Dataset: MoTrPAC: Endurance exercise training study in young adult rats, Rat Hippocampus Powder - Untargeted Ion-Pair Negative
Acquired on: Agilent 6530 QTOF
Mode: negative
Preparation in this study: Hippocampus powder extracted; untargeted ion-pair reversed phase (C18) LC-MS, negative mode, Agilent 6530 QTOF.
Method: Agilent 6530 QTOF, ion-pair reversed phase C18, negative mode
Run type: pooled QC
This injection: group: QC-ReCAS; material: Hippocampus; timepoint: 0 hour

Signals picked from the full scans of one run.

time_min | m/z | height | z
13.27 | 951.049 | 7.5e2 | -
13.27 | 826.026 | 7.0e2 | -
13.27 | 800.046 | 6.2e2 | -
13.27 | 838.040 | 6.0e2 | -
13.27 | 987.054 | 5.7e2 | -
13.29 | 729.046 | 1.4e3 | -
13.29 | 861.050 | 1.2e3 | -
13.29 | 909.067 | 1.1e3 | -
13.29 | 963.053 | 7.8e2 | -
13.30 | 761.036 | 1.2e3 | -
13.30 | 881.058 | 1.2e3 | -
13.30 | 763.041 | 1.1e3 | -
13.30 | 735.054 | 1.1e3 | -
13.30 | 853.055 | 1.1e3 | -
13.30 | 834.044 | 1.1e3 | -
13.30 | 659.042 | 1.0e3 | -
13.30 | 899.051 | 1.0e3 | -
13.30 | 849.047 | 1.0e3 | -
13.30 | 985.011 | 8.7e2 | -
13.30 | 627.043 | 8.3e2 | -
13.32 | 859.043 | 1.4e3 | -
13.32 | 721.040 | 1.4e3 | -
13.32 | 877.041 | 1.2e3 | -
13.32 | 702.035 | 9.0e2 | -
13.32 | 724.045 | 8.6e2 | -
13.32 | 511.016 | 8.5e2 | -
13.32 | 760.045 | 7.3e2 | -
13.34 | 817.063 | 1.5e3 | -
13.34 | 683.036 | 1.4e3 | -
13.34 | 793.049 | 1.3e3 | -
13.34 | 657.037 | 1.2e3 | -
13.34 | 611.034 | 1.0e3 | -
13.34 | 663.036 | 9.0e2 | -
13.34 | 621.037 | 8.2e2 | -
13.34 | 973.052 | 8.0e2 | -
13.34 | 979.056 | 7.6e2 | -
13.34 | 977.070 | 6.9e2 | -
13.34 | 115.921 | 6.8e2 | -
13.34 | 596.014 | 6.0e2 | -
13.35 | 761.048 | 1.3e3 | -
13.35 | 831.042 | 1.2e3 | -
13.35 | 901.043 | 1.2e3 | -
13.35 | 887.040 | 1.1e3 | -
13.35 | 756.044 | 1.0e3 | -
13.35 | 688.061 | 8.6e2 | -
13.35 | 617.031 | 7.9e2 | -
13.35 | 850.047 | 7.7e2 | -
13.37 | 717.045 | 1.7e3 | -
13.37 | 705.043 | 1.6e3 | -
13.37 | 697.037 | 1.6e3 | -
13.37 | 879.042 | 1.5e3 | -
13.37 | 837.049 | 1.5e3 | -
13.37 | 711.042 | 1.5e3 | -
13.37 | 813.042 | 1.4e3 | -
13.37 | 753.046 | 1.3e3 | -
13.37 | 869.054 | 1.3e3 | -
13.37 | 671.051 | 1.1e3 | -
13.37 | 895.042 | 1.1e3 | -
13.37 | 647.041 | 1.1e3 | -
13.37 | 921.059 | 1.0e3 | -
13.37 | 941.054 | 9.7e2 | -
13.37 | 915.037 | 9.2e2 | -
13.37 | 935.061 | 8.5e2 | 1
13.37 | 1003.074 | 7.1e2 | -
13.37 | 904.051 | 6.7e2 | -
13.37 | 623.039 | 6.2e2 | -
13.37 | 569.027 | 5.5e2 | -
13.39 | 917.051 | 1.3e3 | -
13.39 | 799.048 | 1.3e3 | 1
13.39 | 687.048 | 1.2e3 | -
13.39 | 717.037 | 1.2e3 | -
13.39 | 925.059 | 1.1e3 | -
13.39 | 743.046 | 1.1e3 | -
13.39 | 670.031 | 8.2e2 | -
13.39 | 770.037 | 7.8e2 | -
13.39 | 1021.063 | 7.2e2 | -
13.40 | 763.032 | 1.6e3 | -
13.40 | 889.053 | 1.4e3 | -
13.40 | 714.036 | 9.1e2 | -
13.40 | 965.076 | 7.0e2 | -
13.40 | 934.054 | 6.3e2 | -
13.42 | 929.055 | 1.3e3 | -
13.42 | 699.038 | 1.3e3 | -
13.42 | 905.044 | 1.1e3 | -
13.42 | 639.038 | 1.1e3 | -
13.42 | 730.052 | 1.1e3 | -
13.42 | 913.045 | 1.0e3 | -
13.42 | 909.056 | 1.0e3 | -
13.42 | 581.033 | 7.7e2 | -
13.42 | 850.064 | 7.2e2 | -
13.42 | 995.973 | 6.8e2 | -
13.42 | 630.014 | 6.6e2 | -
13.42 | 1023.092 | 6.3e2 | -
13.42 | 975.081 | 6.2e2 | -
13.44 | 709.040 | 1.9e3 | -
13.44 | 827.035 | 1.7e3 | -
13.44 | 833.048 | 1.6e3 | -
13.44 | 693.039 | 1.5e3 | -
13.44 | 829.044 | 1.4e3 | -
13.44 | 847.048 | 1.4e3 | -
